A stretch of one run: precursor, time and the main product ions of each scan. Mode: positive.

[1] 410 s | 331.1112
mz = np.array([285.0835, 98.9815, 70.0670])
int = np.array([33, 67, 100])

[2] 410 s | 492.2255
mz = np.array([492.2232, 428.2520, 133.0697, 133.0583])
int = np.array([100, 33, 33, 33])

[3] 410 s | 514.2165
mz = np.array([514.2153, 294.1033, 133.0616])
int = np.array([100, 100, 100])

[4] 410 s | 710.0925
mz = np.array([710.0989, 693.0633, 514.0496, 392.0582, 392.0304, 363.0230])
int = np.array([100, 35, 18, 18, 18, 35])

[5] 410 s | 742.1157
mz = np.array([724.3051, 710.1438, 710.0989, 381.0158, 304.1305])
int = np.array([33, 33, 100, 33, 33])

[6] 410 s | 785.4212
mz = np.array([785.4286, 780.6431, 742.3956, 173.1343])
int = np.array([100, 33, 33, 67])

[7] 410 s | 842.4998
mz = np.array([798.5460, 798.4904, 798.4467, 785.3696])
int = np.array([100, 50, 50, 50])

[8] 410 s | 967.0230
mz = np.array([964.4184, 949.0016, 948.9107, 842.5301, 842.4730, 523.2534])
int = np.array([100, 100, 100, 100, 100, 100])

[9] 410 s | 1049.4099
mz = np.array([1046.1041, 967.5061, 965.0120])
int = np.array([50, 100, 50])

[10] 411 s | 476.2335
mz = np.array([357.1644, 316.1419, 242.1570, 242.1395, 235.0980, 217.0867, 217.0742, 215.1098, 197.1166, 147.0820, 143.0842, 143.0742, 133.0890, 120.0662, 115.0809, 89.0614, 72.0820, 70.0587])
int = np.array([20, 20, 20, 40, 80, 40, 40, 40, 20, 20, 100, 40, 20, 20, 20, 40, 80, 20])

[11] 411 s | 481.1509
mz = np.array([464.2491, 437.1172, 317.0770, 305.2022, 70.0622])
int = np.array([50, 100, 50, 50, 50])

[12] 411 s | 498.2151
mz = np.array([498.2207, 454.0897, 436.1922, 397.1943, 397.1719, 397.1523, 379.1746, 379.1390, 201.1280, 70.0670])
int = np.array([100, 18, 18, 18, 18, 37, 18, 18, 18, 18])

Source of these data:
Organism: Homo sapiens
Acquired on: ABI Sciex 6600 TripleTOF
This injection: strain: PLC/PRF/5 (PLC) hepatocellular carcinoma cell line; material: Cultured cells; genotype: wild type; chromatography: HILIC; ACQUITY UPLC BEH Amide (100 x 2.1mm,1.7um)
Title: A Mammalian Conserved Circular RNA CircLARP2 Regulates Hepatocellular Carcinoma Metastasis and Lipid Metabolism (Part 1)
